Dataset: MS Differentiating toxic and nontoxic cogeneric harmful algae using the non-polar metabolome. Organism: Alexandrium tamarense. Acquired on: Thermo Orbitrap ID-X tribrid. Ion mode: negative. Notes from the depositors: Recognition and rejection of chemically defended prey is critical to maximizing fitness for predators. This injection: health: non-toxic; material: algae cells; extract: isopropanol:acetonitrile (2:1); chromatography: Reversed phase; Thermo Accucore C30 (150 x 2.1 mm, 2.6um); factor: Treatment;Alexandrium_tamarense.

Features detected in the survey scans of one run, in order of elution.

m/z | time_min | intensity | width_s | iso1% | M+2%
1649.184 | 7.59 | 9.0e4 | 3 | 105 | 58
351.008 | 7.59 | 8.8e4 | 8 | - | -
401.005 | 7.59 | 7.7e4 | 7 | - | -
384.935 | 7.61 | 1.7e5 | 11 | - | -
368.999 | 7.61 | 8.5e4 | 10 | - | -
1435.992 | 7.65 | 3.7e5 | 4 | 105 | 57
520.911 | 7.65 | 7.6e4 | 6 | - | -
433.012 | 7.66 | 8.7e4 | 17 | - | -
452.923 | 7.67 | 1.4e5 | 11 | - | -
1580.992 | 7.67 | 8.9e4 | 4 | 95 | 70
262.995 | 7.69 | 7.6e4 | 5 | - | -
1764.030 | 7.70 | 9.0e4 | 3 | 81 | -
1607.008 | 7.70 | 8.1e4 | 4 | 103 | 56
1695.040 | 7.71 | 5.1e5 | 4 | 123 | 81
1616.116 | 7.71 | 2.7e5 | 3 | 98 | 65
1207.754 | 7.71 | 1.6e5 | 4 | 91 | 38
1413.975 | 7.72 | 1.8e5 | 4 | 85 | 41
1669.024 | 7.73 | 7.7e4 | 5 | 100 | 70
995.735 | 7.75 | 1.0e5 | 3 | 83 | -
1479.150 | 7.77 | 1.2e5 | 5 | 89 | 59
1313.944 | 7.78 | 1.0e5 | 4 | 71 | 32
1542.101 | 7.79 | 2.8e5 | 4 | 87 | 49
1516.086 | 7.79 | 1.8e5 | 4 | 92 | 47
1448.005 | 7.79 | 8.0e4 | 3 | 69 | -
1621.024 | 7.80 | 4.5e5 | 4 | 110 | 82
1595.009 | 7.80 | 2.9e5 | 5 | 117 | 65
1689.013 | 7.80 | 8.4e4 | 3 | 92 | -
501.000 | 7.83 | 8.5e4 | 7 | - | -
413.005 | 7.83 | 7.4e4 | 34 | - | -
158.975 | 7.85 | 1.6e5 | 7 | - | -
520.911 | 7.85 | 1.0e5 | 4 | - | -
588.897 | 7.85 | 8.2e4 | 2 | - | -
452.923 | 7.86 | 2.0e5 | 5 | - | -
1630.153 | 7.86 | 1.4e5 | 4 | 104 | 69
384.935 | 7.87 | 2.0e5 | 7 | - | -
401.005 | 7.87 | 9.6e4 | 11 | - | -
978.464 | 7.88 | 1.1e5 | 3 | 65 | -
351.008 | 7.88 | 7.5e4 | 5 | - | -
1703.075 | 7.89 | 2.7e5 | 4 | 126 | 83
174.956 | 7.90 | 1.0e5 | 70 | - | -
368.999 | 7.90 | 7.7e4 | 8 | - | -
257.052 | 7.92 | 1.7e5 | 7 | - | -
895.704 | 7.93 | 7.6e4 | 3 | - | -
1545.207 | 7.94 | 8.6e4 | 4 | 91 | 58
747.609 | 7.95 | 2.9e5 | 3 | 54 | 25
1644.169 | 7.95 | 1.7e5 | 4 | 129 | 64
351.008 | 7.96 | 7.4e4 | 7 | - | -
356.998 | 7.97 | 7.4e4 | 7 | - | -
368.999 | 8.00 | 7.9e4 | 4 | - | -
1687.080 | 8.02 | 2.2e5 | 4 | 114 | 83
341.145 | 8.02 | 1.2e5 | 13 | - | -
455.014 | 8.04 | 1.5e5 | 148 | - | -
1456.029 | 8.04 | 8.3e4 | 6 | 87 | 45
306.919 | 8.10 | 8.8e4 | 14 | - | -
384.935 | 8.11 | 3.7e5 | 11 | - | -
374.906 | 8.11 | 9.6e4 | 6 | - | -
248.996 | 8.11 | 7.5e4 | 32 | - | -
452.923 | 8.12 | 3.5e5 | 11 | - | -
520.911 | 8.12 | 2.0e5 | 9 | - | -
588.897 | 8.12 | 1.0e5 | 8 | - | -
442.894 | 8.12 | 9.7e4 | 8 | - | -
238.932 | 8.13 | 7.4e4 | 16 | - | -
565.047 | 8.14 | 1.0e5 | 60 | - | -
376.985 | 8.14 | 8.5e4 | 73 | - | -
383.014 | 8.14 | 8.1e4 | 38 | - | -
351.008 | 8.14 | 9.2e4 | 7 | - | -
451.039 | 8.15 | 1.0e5 | 36 | - | -
368.999 | 8.15 | 8.7e4 | 13 | - | -
401.005 | 8.18 | 8.4e4 | 16 | - | -
1582.085 | 8.20 | 1.1e5 | 4 | 85 | 75
1671.048 | 8.21 | 8.9e4 | 4 | 125 | 97
520.911 | 8.22 | 1.6e5 | 3 | - | -
588.897 | 8.22 | 8.8e4 | 3 | - | -
442.894 | 8.22 | 8.6e4 | 3 | - | -
665.042 | 8.26 | 9.5e4 | 20 | - | -
345.104 | 8.27 | 3.6e5 | 13 | 13 | -
241.011 | 8.27 | 9.4e4 | 88 | - | -
437.043 | 8.27 | 7.5e4 | 8 | - | -
257.052 | 8.27 | 2.2e5 | 5 | - | -
479.091 | 8.27 | 1.2e5 | 7 | - | -
437.023 | 8.29 | 1.6e5 | 136 | - | -
469.030 | 8.29 | 1.4e5 | 140 | - | -
351.008 | 8.29 | 9.3e4 | 11 | - | -
923.735 | 8.29 | 9.2e4 | 4 | 51 | -
303.057 | 8.29 | 8.5e4 | 5 | - | -
180.973 | 8.30 | 3.4e5 | 16 | - | -
405.071 | 8.30 | 9.2e4 | 7 | - | -
501.036 | 8.32 | 1.0e5 | 30 | - | -
180.989 | 8.32 | 8.0e4 | 111 | - | -
581.022 | 8.34 | 8.3e4 | 66 | - | -
452.998 | 8.34 | 7.6e4 | 102 | - | -
417.017 | 8.35 | 1.0e5 | 48 | - | -
679.020 | 8.36 | 7.5e4 | 27 | - | -
646.856 | 8.38 | 9.4e4 | 6 | - | -
619.020 | 8.38 | 9.2e4 | 110 | - | -
656.885 | 8.40 | 1.5e5 | 6 | - | -
724.873 | 8.40 | 9.0e4 | 6 | - | -
510.882 | 8.40 | 1.6e5 | 7 | - | -
615.044 | 8.40 | 8.5e4 | 137 | - | -
351.008 | 8.40 | 7.5e4 | 4 | - | -
401.005 | 8.41 | 8.7e4 | 17 | - | -
693.036 | 8.41 | 7.8e4 | 79 | - | -
588.897 | 8.42 | 2.4e5 | 7 | - | -
578.868 | 8.42 | 1.1e5 | 7 | - | -
519.027 | 8.43 | 1.2e5 | 146 | - | -
218.989 | 8.44 | 1.1e5 | 33 | - | -
587.013 | 8.44 | 8.6e4 | 69 | - | -
295.001 | 8.44 | 7.9e4 | 37 | - | -
695.032 | 8.44 | 7.8e4 | 50 | - | -
408.991 | 8.45 | 9.4e4 | 100 | - | -
531.027 | 8.46 | 7.7e4 | 42 | - | -
430.996 | 8.46 | 7.4e4 | 69 | - | -
257.052 | 8.47 | 1.1e5 | 10 | - | -
367.019 | 8.47 | 7.9e4 | 68 | - | -
1610.114 | 8.50 | 1.1e5 | 4 | 123 | 76
943.761 | 8.52 | 4.1e5 | 5 | 62 | 23
358.994 | 8.54 | 1.2e5 | 155 | - | -
397.889 | 8.54 | 1.0e5 | 69 | - | -
368.999 | 8.58 | 9.0e4 | 31 | - | -
1624.131 | 8.59 | 1.7e5 | 4 | 127 | 91
351.008 | 8.62 | 9.2e4 | 13 | - | -
401.005 | 8.66 | 8.2e4 | 38 | - | -
226.995 | 8.66 | 1.0e5 | 98 | - | -
651.026 | 8.66 | 9.2e4 | 218 | - | -
405.017 | 8.68 | 1.6e5 | 147 | - | -
1034.527 | 8.71 | 1.3e5 | 4 | 58 | -
280.983 | 8.71 | 8.1e4 | 95 | - | -
547.022 | 8.72 | 1.1e5 | 7 | - | -
661.030 | 8.72 | 7.7e4 | 7 | - | -
656.885 | 8.74 | 1.8e5 | 11 | - | -
505.011 | 8.75 | 1.3e5 | 135 | - | -
578.868 | 8.76 | 1.7e5 | 18 | - | -
306.919 | 8.79 | 1.4e5 | 53 | - | -
442.894 | 8.79 | 1.9e5 | 21 | - | -
646.856 | 8.82 | 1.0e5 | 10 | - | -
551.033 | 8.82 | 9.3e4 | 105 | - | -
520.911 | 8.83 | 4.5e5 | 21 | - | -
588.897 | 8.83 | 3.2e5 | 19 | - | -
724.872 | 8.83 | 1.1e5 | 9 | - | -
510.882 | 8.84 | 2.1e5 | 20 | - | -
435.007 | 8.84 | 1.2e5 | 86 | - | -
332.998 | 8.84 | 1.1e5 | 137 | - | -
385.010 | 8.85 | 8.3e4 | 134 | - | -
497.025 | 8.87 | 8.5e4 | 133 | - | -
257.052 | 8.89 | 1.0e5 | 7 | - | -
523.002 | 8.90 | 9.9e4 | 53 | - | -
335.013 | 8.90 | 8.6e4 | 38 | - | -
378.918 | 8.91 | 8.8e4 | 17 | - | -
283.001 | 8.92 | 9.5e4 | 100 | - | -
418.996 | 8.93 | 8.1e4 | 130 | - | -
351.008 | 8.93 | 7.9e4 | 9 | - | -
549.018 | 8.95 | 8.2e4 | 16 | - | -
483.009 | 8.96 | 1.0e5 | 73 | - | -
588.897 | 8.97 | 3.5e5 | 23 | - | -
447.008 | 8.97 | 7.4e4 | 155 | - | -
656.885 | 8.98 | 2.0e5 | 21 | - | -
510.882 | 9.00 | 1.8e5 | 26 | - | -
578.868 | 9.00 | 1.8e5 | 22 | - | -
714.844 | 9.00 | 1.1e5 | 20 | - | -
647.052 | 9.00 | 8.0e4 | 199 | - | -
724.872 | 9.05 | 1.5e5 | 18 | - | -
262.995 | 9.05 | 8.0e4 | 12 | - | -
515.052 | 9.05 | 7.4e4 | 63 | - | -
792.860 | 9.05 | 1.0e5 | 18 | - | -
782.831 | 9.05 | 8.6e4 | 17 | - | -
158.975 | 9.06 | 2.3e5 | 32 | - | -
440.998 | 9.06 | 1.0e5 | 119 | - | -
374.906 | 9.09 | 1.6e5 | 19 | - | -
370.994 | 9.09 | 8.5e4 | 135 | - | -
403.001 | 9.10 | 8.2e4 | 57 | - | -
338.988 | 9.10 | 7.9e4 | 101 | - | -
391.001 | 9.11 | 1.7e5 | 125 | - | -
244.986 | 9.11 | 8.4e4 | 39 | - | -
262.995 | 9.11 | 8.0e4 | 7 | - | -
487.020 | 9.13 | 1.4e5 | 126 | - | -
308.998 | 9.14 | 1.5e5 | 126 | - | -
537.018 | 9.14 | 1.1e5 | 153 | - | -
382.995 | 9.14 | 9.0e4 | 48 | - | -
500.853 | 9.15 | 8.3e4 | 28 | - | -
194.989 | 9.17 | 8.4e4 | 123 | - | -
646.856 | 9.18 | 1.6e5 | 21 | - | -
368.999 | 9.18 | 8.6e4 | 10 | - | -
383.014 | 9.18 | 7.7e4 | 15 | - | -
356.998 | 9.18 | 7.6e4 | 3 | - | -
633.035 | 9.20 | 9.0e4 | 141 | - | -
238.932 | 9.25 | 1.1e5 | 12 | - | -
423.007 | 9.27 | 1.5e5 | 121 | - | -
445.012 | 9.27 | 7.6e4 | 62 | - | -
401.005 | 9.28 | 8.7e4 | 8 | - | -
473.005 | 9.29 | 1.2e5 | 58 | - | -
490.995 | 9.29 | 8.0e4 | 86 | - | -
351.008 | 9.29 | 8.0e4 | 10 | - | -
715.039 | 9.37 | 7.8e4 | 108 | - | -
529.031 | 9.37 | 7.7e4 | 23 | - | -
218.989 | 9.40 | 1.1e5 | 41 | - | -
315.007 | 9.41 | 8.8e4 | 21 | - | -
415.001 | 9.41 | 8.5e4 | 108 | - | -
467.014 | 9.42 | 9.0e4 | 31 | - | -
401.005 | 9.42 | 8.9e4 | 24 | - | -
579.027 | 9.44 | 1.0e5 | 60 | - | -
